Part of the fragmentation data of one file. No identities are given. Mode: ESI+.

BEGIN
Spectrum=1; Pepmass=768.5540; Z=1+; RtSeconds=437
m/z        height
---------------------
184.0736   999
184.7659   34
188.2416   31
END

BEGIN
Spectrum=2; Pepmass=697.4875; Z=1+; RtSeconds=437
m/z        height
---------------------
61.9111    41
73.9860    41
150.0386   56
160.0275   38
307.1833   53
325.0685   52
330.1683   45
459.0117   49
469.2777   170
697.4866   999
END

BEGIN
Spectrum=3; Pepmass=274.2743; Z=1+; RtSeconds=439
m/z        height
---------------------
82.9692    7
87.9295    8
91.3671    15
274.2743   999
END

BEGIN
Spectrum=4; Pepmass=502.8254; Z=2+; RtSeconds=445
m/z        height
---------------------
88.1122    377
164.9298   287
266.8790   208
284.8893   510
306.8718   74
368.8276   242
386.8381   999
404.8481   636
493.0434   46
605.0074   44
END

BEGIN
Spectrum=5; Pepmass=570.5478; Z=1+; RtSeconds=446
m/z        height
---------------------
57.0702    81
71.0858    79
81.0701    63
83.0856    65
95.0859    124
410.2651   87
570.5469   999
END

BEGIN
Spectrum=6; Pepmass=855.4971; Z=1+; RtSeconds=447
m/z        height
---------------------
66.9380    49
68.0542    54
286.9907   999
386.3146   60
578.5206   269
855.4998   582
END

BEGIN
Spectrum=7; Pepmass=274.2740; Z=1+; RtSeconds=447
m/z        height
---------------------
88.1185    9
274.2744   999
END

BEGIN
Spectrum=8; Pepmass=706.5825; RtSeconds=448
m/z        height
---------------------
184.0735   999
185.0770   151
186.0779   118
END

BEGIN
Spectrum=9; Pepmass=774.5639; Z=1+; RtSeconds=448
m/z        height
---------------------
104.1072   110
184.0735   999
496.3399   146
522.3557   82
774.5635   116
END

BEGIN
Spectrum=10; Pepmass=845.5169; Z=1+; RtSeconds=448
m/z        height
---------------------
86.0966    89
180.9197   49
184.0744   47
264.2650   49
281.1310   41
485.6577   49
542.4918   660
666.4847   999
725.5580   826
END

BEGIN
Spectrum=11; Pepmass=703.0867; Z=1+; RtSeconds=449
m/z        height
---------------------
184.0734   999
END

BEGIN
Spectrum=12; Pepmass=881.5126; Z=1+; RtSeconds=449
m/z        height
---------------------
91.9083    40
126.1253   47
154.0549   39
260.8138   37
269.9629   44
286.9909   999
514.1439   38
530.3868   42
656.1960   49
881.5087   615
END

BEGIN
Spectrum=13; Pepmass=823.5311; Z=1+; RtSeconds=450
m/z        height
---------------------
86.0972    90
156.8925   94
184.0753   113
405.9489   90
500.0260   97
542.4940   655
609.4616   84
666.4881   999
690.5277   101
725.5590   749
END

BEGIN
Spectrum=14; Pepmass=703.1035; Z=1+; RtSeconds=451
m/z        height
---------------------
184.0736   999
END

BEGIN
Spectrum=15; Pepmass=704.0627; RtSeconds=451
m/z        height
---------------------
184.0735   999
185.0770   34
END

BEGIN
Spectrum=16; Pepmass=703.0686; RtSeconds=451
m/z        height
---------------------
184.0734   999
END

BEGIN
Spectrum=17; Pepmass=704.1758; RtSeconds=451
m/z        height
---------------------
184.0735   999
185.0770   57
END

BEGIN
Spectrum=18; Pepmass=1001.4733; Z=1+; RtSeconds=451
m/z        height
---------------------
74.9034    58
75.9151    59
90.9342    58
90.9403    70
160.1390   68
286.9895   749
347.1746   66
796.0841   83
881.5132   999
1001.4617  125
END

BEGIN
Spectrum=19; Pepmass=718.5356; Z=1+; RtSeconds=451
m/z        height
---------------------
184.0736   999
END

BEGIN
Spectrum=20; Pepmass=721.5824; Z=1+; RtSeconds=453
m/z        height
---------------------
59.0494    31
184.0736   999
610.2646   34
626.5482   40
END

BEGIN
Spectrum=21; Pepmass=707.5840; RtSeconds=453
m/z        height
---------------------
184.0735   999
185.0770   149
END

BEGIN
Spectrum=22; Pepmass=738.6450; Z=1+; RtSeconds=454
m/z        height
---------------------
184.0736   999
END

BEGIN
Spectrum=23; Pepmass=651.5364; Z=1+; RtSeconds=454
m/z        height
---------------------
59.0608    249
81.0699    202
209.7976   155
651.5305   999
END

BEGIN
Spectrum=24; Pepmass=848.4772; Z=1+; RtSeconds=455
m/z        height
---------------------
111.8647   78
146.9826   433
181.7791   77
200.8427   76
251.8330   97
441.7759   96
545.4519   500
669.4454   789
717.7956   90
728.5204   999
END

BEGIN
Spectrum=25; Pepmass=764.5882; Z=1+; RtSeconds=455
m/z        height
---------------------
184.0736   999
706.5367   101
END

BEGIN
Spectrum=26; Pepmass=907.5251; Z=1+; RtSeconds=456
m/z        height
---------------------
86.0969    80
98.9845    79
237.9234   92
286.9897   999
330.0854   87
376.1447   99
533.9581   78
664.1391   95
831.2620   103
907.5243   719
END

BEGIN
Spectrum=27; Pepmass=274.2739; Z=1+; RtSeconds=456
m/z        height
---------------------
94.0540    8
196.9499   9
274.2743   999
END

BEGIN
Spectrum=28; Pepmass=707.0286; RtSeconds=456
m/z        height
---------------------
184.0736   999
185.0771   41
END

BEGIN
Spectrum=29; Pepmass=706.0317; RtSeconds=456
m/z        height
---------------------
184.0735   999
END

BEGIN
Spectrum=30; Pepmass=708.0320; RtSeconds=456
m/z        height
---------------------
184.0735   999
185.0770   174
END

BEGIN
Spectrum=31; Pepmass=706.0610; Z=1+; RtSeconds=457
m/z        height
---------------------
184.0735   999
END

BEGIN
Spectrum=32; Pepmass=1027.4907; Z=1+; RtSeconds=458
m/z        height
---------------------
286.9902   668
476.4692   72
836.9358   90
907.5289   999
END

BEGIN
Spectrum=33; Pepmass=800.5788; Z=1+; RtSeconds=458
m/z        height
---------------------
55.9905    47
57.9556    40
104.1071   66
184.0737   999
221.8632   49
231.9054   55
377.0598   47
581.5752   55
615.5275   65
624.1028   61
END

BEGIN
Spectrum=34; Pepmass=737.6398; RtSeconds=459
m/z        height
---------------------
184.0735   999
END

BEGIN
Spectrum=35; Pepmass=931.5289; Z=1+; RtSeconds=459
m/z        height
---------------------
79.9020    60
140.8645   73
145.9883   63
286.9911   999
756.3776   75
931.5223   492
END

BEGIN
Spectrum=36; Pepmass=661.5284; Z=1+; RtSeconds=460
m/z        height
---------------------
86.1163    81
120.0195   80
147.9217   89
196.1872   92
264.2707   368
280.2625   145
458.5289   100
502.4990   816
520.5109   999
641.3051   96
END

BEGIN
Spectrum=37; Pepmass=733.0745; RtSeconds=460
m/z        height
---------------------
184.0735   999
185.0769   49
END

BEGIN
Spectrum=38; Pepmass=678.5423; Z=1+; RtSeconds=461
m/z        height
---------------------
91.3659    45
184.0737   999
END

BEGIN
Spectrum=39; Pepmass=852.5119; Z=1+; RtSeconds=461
m/z        height
---------------------
86.0966    177
146.9816   674
184.0747   93
471.5752   107
550.1510   94
571.4689   634
680.4384   104
695.4628   664
754.5401   999
768.9266   109
END

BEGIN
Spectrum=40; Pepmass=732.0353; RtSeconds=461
m/z        height
---------------------
184.0735   999
END

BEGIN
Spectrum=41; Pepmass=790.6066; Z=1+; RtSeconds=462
m/z        height
---------------------
184.0736   999
732.5541   121
END

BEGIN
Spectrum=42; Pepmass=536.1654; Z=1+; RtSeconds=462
m/z        height
---------------------
149.0449   183
167.0555   123
223.0638   70
239.0945   77
281.0511   209
299.0618   999
344.9771   95
359.0289   117
415.0366   293
503.1068   51
END

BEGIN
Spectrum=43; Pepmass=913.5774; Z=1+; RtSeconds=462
m/z        height
---------------------
89.9545    125
145.8578   143
180.2211   130
364.2699   146
543.3859   143
544.4521   162
621.5078   157
653.5487   999
END

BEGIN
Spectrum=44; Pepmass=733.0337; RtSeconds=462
m/z        height
---------------------
184.0735   999
185.0770   34
END

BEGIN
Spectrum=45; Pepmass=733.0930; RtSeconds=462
m/z        height
---------------------
184.0735   999
185.0769   53
END

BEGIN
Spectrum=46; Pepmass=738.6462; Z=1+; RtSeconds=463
m/z        height
---------------------
184.0737   999
END

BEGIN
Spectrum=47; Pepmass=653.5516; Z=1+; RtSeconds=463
m/z        height
---------------------
67.0547    80
71.0858    61
79.0544    84
81.0700    140
85.1014    79
91.0545    89
95.0858    112
109.1015   131
131.0858   63
653.5516   999
END

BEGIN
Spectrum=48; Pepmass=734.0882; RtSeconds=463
m/z        height
---------------------
184.0735   999
185.0770   166
END

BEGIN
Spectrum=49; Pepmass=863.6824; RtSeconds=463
m/z        height
---------------------
95.0854    40
121.1011   31
184.0736   999
265.2523   34
603.5351   581
732.5506   175
END

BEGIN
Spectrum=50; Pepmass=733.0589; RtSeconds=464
m/z        height
---------------------
184.0735   999
185.0770   49
END

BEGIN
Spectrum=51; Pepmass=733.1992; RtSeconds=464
m/z        height
---------------------
184.0735   999
185.0770   51
END

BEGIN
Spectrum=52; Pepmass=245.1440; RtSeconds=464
m/z        height
---------------------
67.0127    983
98.9419    991
104.1376   999
END

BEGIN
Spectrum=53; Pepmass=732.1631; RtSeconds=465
m/z        height
---------------------
184.0736   999
END

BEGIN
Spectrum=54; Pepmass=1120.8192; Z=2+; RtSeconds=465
m/z        height
---------------------
195.7481   49
213.6104   42
251.4145   44
549.4862   213
571.4695   471
572.4735   90
695.4629   507
696.4641   110
754.5359   999
755.5386   397
END

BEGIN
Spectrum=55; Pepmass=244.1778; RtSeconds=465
m/z        height
---------------------
53.7079    711
63.6450    774
63.9791    707
66.8641    854
73.4845    936
75.8162    803
80.5160    999
203.2749   951
221.4865   871
END

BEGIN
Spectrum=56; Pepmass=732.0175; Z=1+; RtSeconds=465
m/z        height
---------------------
184.0736   999
END

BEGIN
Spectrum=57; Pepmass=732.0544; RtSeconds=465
m/z        height
---------------------
184.0733   999
END

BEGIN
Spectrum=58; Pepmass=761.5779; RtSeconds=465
m/z        height
---------------------
71.0858    34
81.0700    32
95.0856    40
184.0735   576
185.0773   200
186.0782   157
237.2213   44
577.5198   999
END

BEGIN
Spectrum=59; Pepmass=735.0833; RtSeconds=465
m/z        height
---------------------
184.0735   999
185.0770   276
186.0779   140
END

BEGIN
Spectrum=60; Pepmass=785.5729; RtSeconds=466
m/z        height
---------------------
184.0736   999
185.0773   353
186.0783   215
207.9983   333
578.5217   67
END

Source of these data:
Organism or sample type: Homo sapiens
MS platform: Thermo Q Exactive Orbitrap
Strain: 22Rv1
Extract: butanol-methanol 1:1
Material: prostate cancer cells
Genotype: THEM6 knockout 1 (CRISPR)
Sample: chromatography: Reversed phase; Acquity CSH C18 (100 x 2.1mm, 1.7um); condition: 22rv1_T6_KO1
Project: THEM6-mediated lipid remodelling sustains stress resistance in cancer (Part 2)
